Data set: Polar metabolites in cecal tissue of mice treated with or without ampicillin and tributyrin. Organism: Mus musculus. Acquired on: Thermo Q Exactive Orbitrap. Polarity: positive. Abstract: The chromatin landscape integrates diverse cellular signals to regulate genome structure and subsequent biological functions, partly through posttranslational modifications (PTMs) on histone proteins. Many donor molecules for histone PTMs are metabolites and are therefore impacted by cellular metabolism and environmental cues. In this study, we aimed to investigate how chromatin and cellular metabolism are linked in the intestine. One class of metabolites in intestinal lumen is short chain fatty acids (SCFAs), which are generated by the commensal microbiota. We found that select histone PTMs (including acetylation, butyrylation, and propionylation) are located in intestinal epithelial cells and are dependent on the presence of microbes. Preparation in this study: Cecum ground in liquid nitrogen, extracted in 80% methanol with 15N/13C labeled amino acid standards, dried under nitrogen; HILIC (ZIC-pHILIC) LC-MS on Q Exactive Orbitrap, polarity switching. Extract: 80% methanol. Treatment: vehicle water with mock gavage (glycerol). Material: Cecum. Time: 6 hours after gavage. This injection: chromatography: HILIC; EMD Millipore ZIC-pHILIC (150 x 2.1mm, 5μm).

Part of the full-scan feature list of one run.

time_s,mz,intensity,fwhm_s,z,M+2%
399,233.150,4.1e4,29,-,-
399,528.310,5.2e4,25,1,-
403,234.077,1.6e5,83,-,-
403,304.212,1.2e5,16,-,-
403,239.103,8.2e4,18,-,-
403,72.980,8.1e4,14,-,-
403,129.066,5.6e4,136,-,-
403,134.117,4.1e4,27,-,-
405,180.065,1.1e5,20,-,-
405,85.028,6.2e4,31,-,-
405,116.107,6.1e4,241,-,-
405,277.095,5.4e4,74,-,-
405,100.050,4.7e4,255,-,-
405,283.104,4.1e4,18,-,-
405,196.064,4.1e4,22,-,-
405,441.373,5.3e4,65,1,-
407,105.033,6.7e4,18,-,-
409,151.061,7.9e4,20,-,-
409,166.086,6.7e4,123,-,-
409,278.212,5.4e4,158,-,-
409,146.056,4.5e4,130,-,-
411,160.133,3.8e5,20,1,-
411,276.196,3.6e5,154,-,-
411,194.118,2.4e5,92,-,-
411,229.155,1.9e5,51,-,-
411,253.128,1.2e5,18,-,-
411,142.086,7.0e4,109,-,-
411,98.071,6.7e4,228,-,-
411,233.201,5.6e4,21,-,-
411,200.092,4.5e4,33,-,-
411,229.118,4.5e4,29,-,-
411,111.092,4.2e4,285,-,-
411,159.076,3.8e4,18,-,-
413,188.128,4.4e5,39,1,-
413,240.102,2.5e5,16,1,-
413,250.051,1.7e5,60,-,-
413,139.042,1.3e5,20,-,-
413,270.155,1.2e5,20,-,-
413,251.102,1.1e5,18,-,-
413,88.050,7.3e4,106,-,-
413,379.295,6.8e4,37,1,-
413,257.149,4.8e4,138,-,-
413,196.080,3.6e4,66,-,-
415,198.112,4.3e4,117,-,-
415,296.258,3.7e4,136,-,-
417,172.097,1.2e5,54,-,-
417,142.123,6.4e4,79,-,-
417,678.363,7.2e4,19,1,10
419,148.043,1.5e5,10,-,-
419,210.080,9.2e4,21,-,-
419,309.087,7.7e4,16,-,-
419,70.065,6.3e4,49,-,-
419,122.081,5.1e4,86,-,-
419,312.130,4.4e4,19,-,-
419,244.154,3.6e4,23,-,-
419,265.112,3.6e4,196,-,-
420,199.144,7.9e4,31,-,-
420,103.086,6.5e4,162,-,-
422,178.090,2.7e5,19,1,-
422,115.050,5.6e4,17,-,-
422,190.050,4.3e4,17,-,-
424,137.065,4.0e5,8,-,-
424,148.043,1.8e5,13,-,-
424,176.038,4.8e4,21,-,-
424,85.051,4.5e4,19,-,-
424,171.185,3.9e4,56,-,-
426,72.980,2.1e5,10,-,-
426,185.044,6.2e4,15,-,-
426,172.043,4.5e4,47,-,-
426,257.114,4.1e4,13,-,-
426,137.071,4.0e4,10,-,-
426,130.050,3.6e4,51,-,-
427,477.176,1.0e5,17,1,-
428,79.021,3.5e5,9,-,-
428,59.061,3.2e5,92,-,-
428,112.087,1.6e5,98,-,-
428,186.222,8.1e4,21,-,-
428,84.056,7.9e4,151,-,-
428,73.028,7.1e4,10,-,-
428,83.085,6.1e4,17,-,-
428,168.077,3.9e4,261,-,-
429,676.347,4.0e4,21,1,-
430,88.112,2.0e5,95,-,-
430,160.097,1.4e5,58,-,-
430,58.065,8.9e4,41,-,-
430,70.065,6.8e4,22,-,-
430,89.060,5.6e4,22,-,-
430,506.236,5.6e4,21,1,-
430,560.317,4.2e4,39,-,-
432,294.100,2.4e5,22,-,-
432,137.059,2.2e5,21,-,-
432,271.111,9.9e4,17,-,-
432,372.078,8.5e4,28,-,-
432,191.111,6.5e4,100,-,-
432,71.012,5.5e4,17,-,-
432,207.159,5.4e4,206,-,-
432,61.028,5.0e4,17,-,-
432,98.060,4.6e4,152,-,-
432,69.033,4.6e4,11,-,-
432,71.049,4.4e4,9,-,-
